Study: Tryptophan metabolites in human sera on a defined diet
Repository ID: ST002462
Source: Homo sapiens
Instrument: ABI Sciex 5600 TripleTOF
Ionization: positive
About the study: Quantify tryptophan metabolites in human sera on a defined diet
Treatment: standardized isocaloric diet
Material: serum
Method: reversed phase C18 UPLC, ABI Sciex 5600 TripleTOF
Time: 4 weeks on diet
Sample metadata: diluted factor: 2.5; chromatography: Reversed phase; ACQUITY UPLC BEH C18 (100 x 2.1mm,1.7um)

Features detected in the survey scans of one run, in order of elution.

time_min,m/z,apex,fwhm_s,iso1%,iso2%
14.18,496.396,2.3e5,9,-,-
14.18,497.399,1.3e5,7,25,6
14.22,432.321,3.9e3,11,-,-
14.22,476.354,3.3e3,14,-,-
14.22,473.874,1.7e3,14,-,-
14.22,276.262,1.5e3,14,-,-
14.22,424.322,1.4e3,11,56,-
14.22,410.808,1.2e3,14,-,-
14.22,357.302,1.0e3,14,-,-
14.22,365.176,8.3e2,11,-,-
14.26,465.299,1.2e4,7,-,-
14.26,298.306,7.1e3,11,-,-
14.26,489.395,2.9e3,9,25,-
14.26,281.279,2.2e3,21,27,-
14.26,391.401,1.6e3,21,27,-
14.26,402.333,1.4e3,14,-,-
14.26,371.400,1.4e3,94,15,-
14.26,388.288,9.5e2,11,-,-
14.26,423.379,9.3e2,14,-,-
14.30,320.291,9.5e3,11,21,3
14.30,280.294,5.7e3,11,-,-
14.30,350.269,1.1e3,23,-,-
14.30,214.202,9.8e2,9,-,-
14.30,402.306,9.6e2,16,20,-
14.34,335.162,7.9e3,9,-,-
14.34,313.178,2.0e3,11,-,-
14.34,205.106,1.7e3,9,-,-
14.34,444.381,9.0e2,12,-,-
14.38,284.325,1.6e4,14,18,2
14.38,480.364,3.6e3,14,-,-
14.38,219.196,1.5e3,9,18,-
14.38,497.879,1.1e3,14,-,-
14.38,250.168,9.3e2,9,-,-
14.38,486.384,8.8e2,18,56,-
14.38,494.900,8.4e2,16,75,-
14.41,481.368,3.3e3,14,-,-
14.41,438.348,2.0e3,7,-,-
14.41,280.686,1.3e3,11,41,-
14.45,298.306,1.3e4,14,21,-
14.45,480.398,8.8e3,14,34,-
14.45,339.337,9.7e2,28,-,-
14.49,482.415,1.8e4,7,-,-
14.49,445.346,5.8e3,7,30,-
14.49,475.362,1.5e3,16,56,-
14.49,449.342,1.1e3,23,-,-
14.49,393.269,8.5e2,18,-,-
14.53,320.291,1.5e4,11,20,-
14.53,280.293,1.2e4,11,24,-
14.53,308.329,8.0e3,9,22,3
14.53,348.326,3.5e3,9,26,3
14.53,301.174,3.2e3,11,-,-
14.53,263.265,1.8e3,14,20,-
14.53,149.037,1.2e3,11,-,-
14.53,252.259,1.1e3,18,21,-
14.57,453.347,1.4e3,16,58,-
14.61,413.314,3.0e3,28,-,-
14.61,257.275,9.5e2,16,-,-
14.64,479.317,8.7e3,9,-,-
14.64,457.332,3.6e3,9,25,-
14.64,465.336,1.8e3,11,32,-
14.64,425.337,1.5e3,23,37,-
14.64,407.326,8.7e2,11,32,19
14.68,214.202,1.4e4,7,15,-
14.68,228.220,1.4e3,9,-,-
14.68,226.204,1.1e3,9,-,-
14.72,236.187,4.5e3,7,-,-
14.72,207.181,4.3e3,7,-,-
14.72,252.184,3.2e3,7,-,-
14.72,197.174,3.2e3,7,-,-
14.72,306.275,3.0e3,9,-,-
14.72,350.270,2.4e3,9,30,-
14.72,464.368,1.9e3,14,25,-
14.72,312.288,1.5e3,9,-,-
14.72,149.146,1.5e3,7,-,-
14.72,161.148,1.2e3,9,-,-
14.72,354.292,8.7e2,9,-,-
14.76,200.184,6.6e3,9,-,-
14.76,183.156,2.6e3,12,-,-
14.76,256.254,2.3e3,9,-,-
14.76,222.169,2.0e3,9,16,-
14.76,181.139,1.7e3,18,-,-
14.76,254.239,1.4e3,14,-,-
14.76,135.129,1.2e3,9,-,-
14.80,479.317,1.6e4,7,27,6
14.80,457.333,7.8e3,7,-,-
14.80,474.361,1.9e3,18,-,-
14.84,228.255,2.2e4,7,14,-
14.84,226.204,1.2e3,9,-,-
14.87,324.326,2.2e3,16,25,-
14.87,346.311,1.8e3,16,-,-
14.87,208.152,1.1e3,23,-,-
14.87,186.167,1.0e3,7,-,-
14.91,214.202,4.3e4,7,13,-
14.91,230.199,2.0e4,7,-,-
14.91,212.186,1.3e4,11,-,-
14.91,197.173,1.1e4,7,-,-
14.91,236.187,8.0e3,7,-,-
14.91,213.171,6.6e3,7,-,-
14.91,179.160,5.0e3,11,-,-
14.91,184.188,3.7e3,7,-,-
14.91,149.146,3.4e3,7,-,-
14.91,161.147,2.8e3,7,-,-
14.91,206.172,1.5e3,7,-,-
14.91,95.093,1.1e3,9,-,-
14.95,451.217,6.1e3,9,20,-
14.95,473.200,2.3e3,9,-,-
14.99,352.285,5.1e4,9,19,2
14.99,172.150,2.6e4,9,8,-
14.99,155.121,1.9e4,9,-,-
14.99,153.106,1.6e4,7,-,-
14.99,109.110,1.1e4,9,-,-
14.99,135.092,1.1e4,7,-,-
14.99,194.135,1.0e4,9,-,-
14.99,200.184,9.3e3,9,10,-
14.99,306.274,6.5e3,14,18,-
14.99,165.129,6.5e3,9,-,-
14.99,312.288,4.7e3,9,21,-
14.99,350.269,4.4e3,14,19,-
14.99,152.121,4.1e3,9,-,-
14.99,125.107,4.1e3,9,-,-
14.99,210.131,3.3e3,9,-,-
14.99,183.156,3.1e3,9,-,-
14.99,107.094,3.0e3,9,-,-
14.99,142.136,2.4e3,9,-,-
14.99,93.077,1.4e3,14,-,-
14.99,91.061,1.2e3,9,-,-
14.99,375.364,1.2e3,14,22,-
14.99,79.060,1.0e3,14,-,-
14.99,81.076,1.0e3,11,-,-
14.99,163.127,9.5e2,9,-,-
14.99,111.090,9.4e2,14,-,-
14.99,137.108,8.8e2,23,-,-
14.99,294.275,8.6e2,14,25,-
15.03,324.325,9.1e2,9,-,-
15.07,186.167,1.5e3,7,-,-
15.07,482.372,1.1e3,16,51,-
15.07,122.107,1.1e3,76,-,-
15.07,401.335,9.6e2,14,-,-
15.18,493.335,9.3e3,7,-,-
15.18,471.350,4.7e3,7,30,-
15.22,172.150,2.6e4,7,8,-
15.22,155.121,1.8e4,7,-,-
15.22,352.285,1.8e4,7,28,-
15.22,188.147,1.3e4,7,-,-
15.22,109.110,9.8e3,7,-,-
15.22,194.134,7.0e3,7,-,-
15.22,142.136,4.7e3,7,-,-
15.22,171.118,4.3e3,7,-,-
15.22,278.278,3.9e3,16,24,-
15.22,153.105,3.7e3,7,-,-
15.22,125.107,3.1e3,7,-,-
15.22,135.093,2.5e3,7,-,-
15.22,107.094,1.1e3,7,-,-
15.22,152.121,1.1e3,14,-,-
15.22,97.109,1.0e3,9,-,-
15.26,254.275,2.3e4,9,25,3
15.26,306.274,5.4e3,7,25,-
15.26,165.128,5.0e3,7,-,-
15.26,210.132,2.3e3,7,20,-
15.26,312.287,1.6e3,7,-,-
15.26,375.365,1.4e3,14,-,-
15.26,237.246,1.2e3,14,10,-
15.30,310.345,3.0e3,14,21,-
15.30,409.303,1.1e3,9,-,-
15.33,416.364,1.5e3,9,33,-
15.37,315.210,1.2e3,9,26,-
15.41,482.380,7.5e3,7,27,-
15.41,312.361,3.4e3,23,25,4
15.41,309.238,1.3e3,9,-,-
15.45,281.694,2.0e3,9,32,-
15.56,421.304,1.9e3,7,-,-
15.56,399.319,1.1e3,9,33,-
15.60,473.400,1.1e3,11,31,-
15.60,429.369,1.0e3,11,24,-
15.68,283.294,1.1e4,14,20,-
15.68,265.281,8.1e3,14,19,-
15.68,451.217,5.6e3,9,22,3
15.68,473.202,2.2e3,9,22,-
15.68,247.268,1.7e3,14,20,-
15.72,242.274,4.7e3,9,-,-
15.72,348.327,2.3e3,16,30,-
15.72,326.342,1.7e3,9,21,-
15.79,485.368,4.6e3,12,34,-
15.79,336.363,3.7e3,9,26,-
15.79,449.202,3.2e3,9,20,-
15.79,376.361,2.3e3,9,10,-
15.79,469.443,2.0e3,14,36,-
15.79,491.428,1.2e3,14,35,-
15.83,308.329,1.1e3,21,-,-
15.87,385.336,8.4e2,9,-,-
15.95,466.382,1.2e3,9,-,-
15.99,280.293,1.2e5,28,26,3
15.99,263.265,1.7e4,28,18,-
16.02,279.412,9.9e2,14,-,-
16.06,245.252,4.4e3,16,20,-
16.06,302.279,3.9e3,16,23,4
16.22,268.292,4.1e3,9,21,-
16.25,380.320,3.8e3,9,27,-
16.25,228.220,1.2e3,9,-,-
16.25,226.203,1.0e3,9,-,-
16.33,343.325,1.4e3,34,-,-
16.37,303.266,2.0e3,7,-,-
16.45,435.444,1.9e3,9,30,-
16.45,499.383,1.2e3,11,-,-
16.45,355.325,1.1e3,9,-,-
16.45,475.442,1.0e3,12,12,-
16.48,380.320,9.7e3,9,22,-
16.48,200.184,6.1e3,9,-,-
16.48,198.168,3.8e3,9,-,-
16.48,183.156,2.5e3,9,-,-
16.48,222.169,1.8e3,9,-,-
16.48,181.140,1.6e3,14,-,-
16.48,135.128,1.2e3,9,-,-
16.48,334.308,9.7e2,9,32,-
16.48,180.155,9.0e2,9,-,-
16.48,268.291,8.8e2,11,-,-
16.48,165.143,8.6e2,7,-,-
16.60,338.378,1.1e5,25,-,-
16.60,228.218,1.3e3,11,-,-
16.64,339.382,4.6e4,23,24,3
16.64,279.262,8.2e3,9,21,-
16.68,329.307,7.8e3,12,51,-
16.68,321.351,6.6e3,9,31,4
16.68,437.337,4.9e3,11,-,-
16.68,337.310,2.5e3,16,-,-
16.68,360.363,2.3e3,11,40,-
16.68,339.152,2.2e3,14,-,-
16.68,356.334,1.9e3,9,29,-
16.68,184.091,1.6e3,9,11,-
16.68,415.351,1.5e3,7,-,-
16.68,487.416,1.4e3,16,39,37
16.68,397.379,1.3e3,9,57,-
16.68,474.522,1.2e3,14,47,-
16.68,384.369,1.1e3,14,38,-
16.68,398.386,1.1e3,11,-,-
16.68,443.385,1.1e3,14,29,-
16.68,370.353,1.0e3,25,63,-
16.68,122.106,9.2e2,32,-,-
16.68,385.376,8.9e2,41,43,-
16.68,303.338,8.7e2,12,-,-
16.68,399.354,8.4e2,14,-,-
16.87,256.290,1.5e5,9,26,2
16.87,255.484,1.4e3,9,-,-
16.91,380.320,3.5e3,9,21,-
16.91,200.184,1.3e3,9,12,-
16.91,222.169,1.1e3,11,-,-
16.91,334.309,9.0e2,9,-,-
17.02,413.313,1.5e4,21,28,5
17.02,391.329,8.9e3,21,28,-
17.02,279.189,1.2e3,21,22,-
17.02,261.176,1.1e3,21,19,-
17.06,54.012,6.5e3,25,-,-
17.06,149.037,1.6e3,23,10,-
17.06,356.836,8.7e2,25,12,-
17.10,60.048,1.2e3,25,-,-
17.10,122.107,9.4e2,23,13,-
17.29,56.053,1.0e3,28,-,-
17.44,282.309,2.8e5,14,29,7
17.48,265.281,1.9e4,9,25,3
17.48,281.420,7.9e3,9,-,-
17.48,247.268,7.2e3,9,26,-
17.48,304.294,4.9e3,14,17,-
17.48,329.284,1.8e3,16,-,-
17.48,283.170,1.5e3,14,-,-
17.56,269.255,1.3e3,11,-,-
17.60,56.052,1.1e3,14,-,-
17.67,60.048,1.1e3,18,-,-
17.71,54.011,5.6e3,18,-,-
17.79,304.294,1.1e3,18,-,-
17.86,282.309,1.3e5,18,-,-
17.86,283.312,4.8e4,16,9,1
17.86,265.281,4.9e3,18,21,7
17.90,247.267,1.5e3,18,21,-
17.90,281.420,1.4e3,18,-,-
18.02,305.281,6.4e3,9,22,-
18.17,317.267,1.2e3,11,-,-
18.25,338.379,1.2e3,25,19,6
18.25,308.328,1.1e3,11,23,-
18.40,270.308,2.0e3,9,22,-
18.48,263.265,6.9e3,11,23,-
18.48,281.278,6.6e3,11,20,4
18.48,245.252,1.6e3,9,-,-
18.52,343.324,8.1e3,39,56,-
18.52,282.309,2.3e3,14,25,-
18.52,184.091,1.6e3,9,9,-
18.52,398.806,1.3e3,9,-,-
18.52,264.296,1.0e3,9,-,-
18.52,384.368,8.4e2,11,-,-
18.59,331.299,1.2e3,12,-,-
18.71,308.328,1.1e3,12,23,-
18.90,398.807,1.4e3,16,52,-
18.90,478.383,1.1e3,16,37,-
19.05,369.393,2.4e3,32,34,-
19.05,408.354,2.1e3,11,27,-
19.09,228.219,2.6e3,9,16,-
19.09,226.203,1.9e3,9,18,-
19.09,209.175,9.0e2,9,-,-
19.21,342.316,2.7e3,25,56,-
19.21,370.298,8.8e2,16,27,-
19.24,60.048,9.7e2,83,-,-
